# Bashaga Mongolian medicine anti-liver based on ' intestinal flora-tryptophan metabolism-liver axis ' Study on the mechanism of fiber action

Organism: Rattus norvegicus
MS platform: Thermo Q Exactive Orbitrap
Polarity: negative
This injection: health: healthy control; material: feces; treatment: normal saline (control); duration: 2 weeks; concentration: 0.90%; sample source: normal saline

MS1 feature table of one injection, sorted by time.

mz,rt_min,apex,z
329.0992,2.36,1.8e4,-
233.8433,2.36,1.8e4,-
352.8540,2.40,1.1e5,-
145.9298,2.40,8.6e4,-
401.1305,2.43,4.2e5,-
296.0809,2.43,2.7e5,-
418.1205,2.43,2.4e5,-
561.1673,2.43,2.3e5,-
171.9097,2.43,2.3e5,-
519.1573,2.43,1.6e5,-
247.0282,2.43,1.5e5,-
665.2136,2.43,1.4e5,-
262.1297,2.43,1.4e5,-
545.1728,2.43,1.4e5,-
536.1470,2.43,1.2e5,-
413.1307,2.43,9.2e4,-
113.9251,2.43,5.3e4,-
391.1363,2.43,4.5e4,-
215.0668,2.43,3.2e4,-
232.0825,2.47,3.7e5,-
320.0447,2.47,3.0e5,-
236.0233,2.47,2.5e5,-
473.1517,2.47,2.3e5,-
198.0878,2.47,2.0e5,-
341.1091,2.47,1.7e5,-
129.0183,2.47,1.6e5,-
116.9199,2.47,1.6e5,-
258.1098,2.47,1.5e5,-
232.1188,2.47,1.4e5,-
150.0551,2.47,1.4e5,-
591.1775,2.47,1.2e5,-
132.9224,2.47,1.1e5,-
635.2038,2.47,9.6e4,-
190.0715,2.47,8.3e4,-
226.0831,2.47,6.5e4,-
347.1463,2.47,5.7e4,-
251.0232,2.50,4.5e5,-
154.0500,2.50,4.5e5,-
160.0606,2.50,4.5e5,-
234.0077,2.50,4.3e5,-
495.1846,2.50,4.2e5,-
781.2251,2.50,3.7e5,-
301.1044,2.50,3.5e5,-
243.0622,2.50,3.3e5,-
289.1407,2.50,3.2e5,-
270.1098,2.50,2.9e5,-
152.0344,2.50,2.8e5,-
303.1200,2.50,2.8e5,-
237.0074,2.50,2.7e5,-
452.1415,2.50,2.7e5,-
260.0777,2.50,2.7e5,-
357.0499,2.50,2.6e5,-
216.0510,2.50,2.6e5,-
223.0279,2.50,2.5e5,-
234.0981,2.50,2.5e5,-
222.0441,2.50,2.4e5,-
152.0223,2.50,2.2e5,-
266.0785,2.50,2.2e5,-
249.0075,2.50,2.2e5,-
238.0718,2.50,2.1e5,-
224.0926,2.50,2.1e5,-
133.0495,2.50,2.0e5,-
261.0076,2.50,2.0e5,-
246.0620,2.50,1.8e5,-
195.0328,2.50,1.8e5,-
179.0012,2.50,1.8e5,-
365.0657,2.50,1.7e5,-
207.0328,2.50,1.7e5,-
397.0990,2.50,1.7e5,-
333.0291,2.50,1.5e5,-
347.0554,2.50,1.5e5,-
360.0717,2.50,1.5e5,-
228.0987,2.50,1.5e5,-
225.0436,2.50,1.4e5,-
300.1203,2.50,1.3e5,-
336.0765,2.50,1.3e5,-
239.0229,2.50,1.3e5,-
164.0345,2.50,1.3e5,-
256.0828,2.50,1.2e5,-
219.0506,2.50,1.2e5,-
242.1145,2.50,1.2e5,-
287.1252,2.50,1.2e5,-
276.0730,2.50,1.2e5,-
405.1157,2.50,1.2e5,-
333.1307,2.50,1.1e5,-
339.0936,2.50,1.1e5,-
177.0762,2.50,1.1e5,-
214.0354,2.50,1.1e5,-
267.0182,2.50,1.0e5,-
321.0761,2.50,1.0e5,-
723.2201,2.50,1.0e5,-
248.0776,2.50,9.5e4,-
256.0938,2.50,9.4e4,-
373.0894,2.50,9.2e4,-
485.1519,2.50,9.1e4,-
189.0399,2.50,8.7e4,-
315.1202,2.50,8.4e4,-
259.0938,2.50,7.9e4,-
249.0618,2.50,7.0e4,-
275.0888,2.50,6.9e4,-
221.0664,2.50,6.7e4,-
371.1938,2.50,6.6e4,-
300.0728,2.50,6.5e4,-
342.1307,2.50,6.5e4,-
291.0184,2.50,6.1e4,-
231.0331,2.50,6.1e4,-
286.1412,2.50,6.0e4,-
185.0561,2.50,5.7e4,-
279.0182,2.54,3.9e5,-
515.1257,2.54,3.8e5,-
839.2308,2.54,3.7e5,-
272.0779,2.54,3.6e5,-
170.0451,2.54,3.6e5,-
221.0122,2.54,3.2e5,-
180.0659,2.54,3.1e5,-
248.0234,2.54,3.1e5,-
144.0657,2.54,2.9e5,-
204.0873,2.54,2.7e5,-
306.1196,2.54,2.6e5,-
250.0392,2.54,2.6e5,-
266.0896,2.54,2.5e5,-
175.0241,2.54,2.5e5,-
529.1412,2.54,2.4e5,-
302.1360,2.54,2.4e5,-
218.0667,2.54,2.3e5,-
174.0765,2.54,2.3e5,-
278.0342,2.54,2.3e5,-
316.1515,2.54,2.2e5,-
203.0557,2.54,2.1e5,-
206.0568,2.54,2.1e5,-
363.1125,2.54,2.1e5,-
120.0443,2.54,2.0e5,-
273.0733,2.54,2.0e5,-
235.0281,2.54,1.9e5,-
217.0173,2.54,1.9e5,-
305.0812,2.54,1.7e5,-
253.0390,2.54,1.7e5,-
285.1095,2.54,1.7e5,-
194.0817,2.54,1.7e5,-
209.0122,2.54,1.7e5,-
294.0292,2.54,1.7e5,-
222.9915,2.54,1.7e5,-
265.0390,2.54,1.6e5,-
282.0846,2.54,1.6e5,-
191.0555,2.54,1.6e5,-
233.0665,2.54,1.5e5,-
249.0981,2.54,1.5e5,-
244.0826,2.54,1.5e5,-
275.0785,2.54,1.5e5,-
258.0622,2.54,1.5e5,-
262.0934,2.54,1.5e5,-
267.0548,2.54,1.4e5,-
346.1619,2.54,1.3e5,-
212.0561,2.54,1.3e5,-
257.0781,2.54,1.3e5,-
243.0985,2.54,1.2e5,-
215.0558,2.54,1.1e5,-
322.0607,2.54,1.1e5,-
263.0233,2.54,1.1e5,-
231.0985,2.54,1.1e5,-
415.1726,2.54,1.1e5,-
278.1245,2.54,1.1e5,-
209.0487,2.54,1.1e5,-
313.1046,2.54,1.0e5,-
308.0449,2.54,1.0e5,-
286.0933,2.54,1.0e5,-
294.1196,2.54,1.0e5,-
274.1412,2.54,1.0e5,-
283.0497,2.54,9.9e4,-
234.0441,2.54,9.9e4,-
293.0340,2.54,9.9e4,-
319.0970,2.54,9.7e4,-
284.1256,2.54,9.6e4,-
314.1359,2.54,9.6e4,-
302.0885,2.54,9.4e4,-
217.0351,2.54,9.4e4,-
231.0509,2.54,9.3e4,-
289.1042,2.54,9.3e4,-
317.1358,2.54,9.3e4,-
130.0499,2.54,9.2e4,-
244.0464,2.54,9.1e4,-
373.1729,2.54,9.1e4,-
234.9916,2.54,9.0e4,-
245.0666,2.54,8.8e4,-
304.1043,2.54,8.8e4,-
276.0551,2.54,8.7e4,-
294.0657,2.54,8.7e4,-
261.0619,2.54,8.6e4,-
285.0733,2.54,8.5e4,-
154.0613,2.54,8.5e4,-
317.0992,2.54,8.2e4,-
280.0499,2.54,8.1e4,-
286.0572,2.54,7.9e4,-
336.0401,2.54,7.7e4,-
332.1465,2.54,7.6e4,-
301.1520,2.54,7.0e4,-
160.0243,2.54,6.8e4,-
345.1306,2.54,6.8e4,-
340.1514,2.54,6.7e4,-
306.0292,2.54,6.6e4,-
257.0669,2.54,6.2e4,-
125.0233,2.54,5.9e4,-
108.0443,2.57,3.9e5,-
364.1257,2.57,3.4e5,-
215.1034,2.57,2.9e5,-
276.0182,2.57,2.5e5,-
492.1839,2.57,2.2e5,-
173.0924,2.57,1.9e5,-
264.9687,2.57,1.8e5,-
281.9711,2.57,1.7e5,-
205.0714,2.57,1.6e5,-
210.0880,2.57,1.5e5,-
306.0656,2.57,1.3e5,-
239.0594,2.57,1.2e5,-
339.0765,2.57,1.2e5,-
326.1359,2.57,1.1e5,-
136.0394,2.57,1.1e5,-
247.0824,2.57,1.1e5,-
292.0502,2.57,9.4e4,-
299.0888,2.57,8.2e4,-
274.0397,2.57,7.7e4,-
199.0721,2.57,7.5e4,-
374.1568,2.57,7.2e4,-
208.0611,2.57,6.9e4,-
331.1152,2.57,6.3e4,-
341.1356,2.57,6.3e4,-
277.0025,2.57,5.3e4,-
186.0766,2.60,4.6e5,-
277.0866,2.60,4.5e5,-
255.0988,2.60,3.9e5,-
220.0282,2.60,2.9e5,-
417.0977,2.60,2.4e5,-
264.0552,2.60,1.9e5,-
196.0246,2.60,1.3e5,-
245.0124,2.60,1.2e5,-
363.1415,2.60,9.6e4,-
205.0172,2.60,8.5e4,-
138.0187,2.60,6.5e4,-
237.0879,2.60,5.4e4,-
262.0393,2.64,3.2e5,-
477.1802,2.64,2.1e5,-
214.0718,2.64,1.8e5,-
298.0605,2.64,1.8e5,-
235.1186,2.64,1.7e5,-
295.0496,2.64,1.4e5,-
288.0551,2.64,1.4e5,-
248.1141,2.64,1.3e5,-
191.0919,2.64,1.3e5,-
237.0439,2.64,1.2e5,-
229.0351,2.64,1.2e5,-
211.0721,2.64,1.2e5,-
201.0400,2.64,1.1e5,-
270.0623,2.64,1.1e5,-
276.1091,2.64,1.1e5,-
213.1241,2.64,1.0e5,-
125.0346,2.64,9.9e4,-
199.0607,2.64,9.5e4,-
277.0390,2.64,8.8e4,-
286.1774,2.64,8.1e4,-
155.0341,2.64,6.7e4,-
309.1098,2.64,6.6e4,-
352.1518,2.64,6.0e4,-
284.0779,2.64,5.8e4,-
272.1145,2.64,5.4e4,-
127.0390,2.64,5.2e4,-
261.0984,2.64,3.8e4,-
246.0985,2.67,4.5e5,-
147.0653,2.67,3.6e5,-
173.0448,2.67,2.8e5,-
287.0887,2.67,2.5e5,-
358.1987,2.67,2.0e5,-
344.1830,2.67,1.8e5,-
357.0795,2.67,1.8e5,-
329.1357,2.67,1.7e5,-
243.0510,2.67,1.7e5,-
279.0547,2.67,1.6e5,-
242.0670,2.67,1.6e5,-
277.1197,2.67,1.5e5,-
230.1032,2.67,1.5e5,-
291.9958,2.67,1.5e5,-
228.0512,2.67,1.5e5,-
286.0029,2.67,1.4e5,-
239.0363,2.67,1.1e5,-
293.1147,2.67,1.1e5,-
221.0487,2.67,1.0e5,-
171.0655,2.67,9.5e4,-
288.0728,2.67,9.3e4,-
219.0871,2.67,9.2e4,-
179.0377,2.67,8.7e4,-
320.0896,2.67,8.3e4,-
185.0450,2.67,7.7e4,-
387.1414,2.67,7.5e4,-
216.0128,2.67,7.5e4,-
328.0525,2.67,7.4e4,-
297.1094,2.67,7.1e4,-
401.1024,2.67,6.5e4,-
429.0973,2.67,6.5e4,-
337.0601,2.67,5.9e4,-
316.0134,2.67,5.9e4,-
282.0987,2.67,5.3e4,-
342.1670,2.67,4.5e4,-
188.0923,2.71,3.4e5,-
295.0859,2.71,2.9e5,-
230.9599,2.71,2.8e5,-
215.0017,2.71,2.8e5,-
334.1413,2.71,2.3e5,-
251.0598,2.71,2.1e5,-
271.0939,2.71,2.1e5,-
470.1434,2.71,2.1e5,-
289.0503,2.71,2.0e5,-
265.0832,2.71,1.9e5,-
277.1295,2.71,1.8e5,-
226.0718,2.71,1.8e5,-
244.1191,2.71,1.5e5,-
178.0503,2.71,1.3e5,-
218.0126,2.71,1.3e5,-
284.0601,2.71,1.2e5,-
193.0171,2.71,1.2e5,-
159.0302,2.71,1.2e5,-
113.0232,2.71,1.1e5,-
225.0879,2.71,9.6e4,-
143.0340,2.71,9.3e4,-
213.9572,2.71,8.9e4,-
275.9577,2.71,7.8e4,-
253.0753,2.71,6.8e4,-
259.0285,2.71,6.5e4,-
229.1192,2.71,6.1e4,-
182.0816,2.71,5.1e4,-
311.0890,2.71,5.1e4,-
347.0916,2.71,4.5e4,-
281.0993,2.74,3.4e5,-
162.0188,2.74,3.3e5,-
139.0391,2.74,2.4e5,-
258.1461,2.74,2.3e5,-
325.9612,2.74,2.2e5,-
299.1251,2.74,2.0e5,-
164.0709,2.74,1.8e5,-
217.1191,2.74,1.6e5,-
244.1302,2.74,1.5e5,-
321.1557,2.74,1.2e5,-
213.0877,2.74,1.1e5,-
270.0081,2.74,9.0e4,-
229.0828,2.74,8.6e4,-
375.0759,2.74,6.8e4,-
205.1078,2.74,6.6e4,-
290.1246,2.74,5.4e4,-
275.1140,2.78,4.1e5,-
231.1349,2.78,3.1e5,-
187.1082,2.78,2.7e5,-
201.1240,2.78,2.6e5,-
269.1147,2.78,2.3e5,-
299.0809,2.78,2.2e5,-
307.1764,2.78,1.7e5,-
230.0127,2.78,1.7e5,-
161.0811,2.78,1.5e5,-
158.0814,2.78,1.1e5,-
353.1361,2.78,9.3e4,-
317.1248,2.78,8.6e4,-
314.1250,2.78,8.5e4,-
387.1888,2.78,8.3e4,-
217.0714,2.78,8.3e4,-
364.1519,2.78,8.1e4,-
319.0495,2.78,7.5e4,-
273.0553,2.78,6.2e4,-
312.1932,2.78,5.9e4,-
408.1779,2.78,4.3e4,-
227.1399,2.82,4.4e5,-
214.1081,2.82,4.0e5,-
215.0380,2.82,3.3e5,-
219.1235,2.82,3.1e5,-
200.0924,2.82,2.9e5,-
368.0991,2.82,2.9e5,-
176.0346,2.82,2.5e5,-
323.0808,2.82,2.1e5,-
273.0984,2.82,1.7e5,-
302.1724,2.82,1.6e5,-
372.2143,2.82,1.6e5,-
229.0174,2.82,1.5e5,-
321.0653,2.82,1.5e5,-
202.1080,2.82,1.4e5,-
187.0969,2.82,1.3e5,-
249.0441,2.82,1.3e5,-
312.1093,2.82,9.7e4,-
272.1619,2.82,9.7e4,-
317.0337,2.82,9.2e4,-
431.0945,2.82,8.7e4,-
263.1502,2.82,8.4e4,-
212.0923,2.82,8.4e4,-
261.0442,2.82,8.4e4,-
363.0759,2.82,8.4e4,-
313.1409,2.82,8.3e4,-
338.0888,2.82,7.5e4,-
784.1501,2.82,7.4e4,-
270.0986,2.82,7.2e4,-
285.1459,2.82,7.0e4,-
159.0655,2.82,6.6e4,-
355.1989,2.82,6.2e4,-
315.0656,2.82,6.2e4,-
341.1721,2.82,6.2e4,-
280.0827,2.82,6.1e4,-
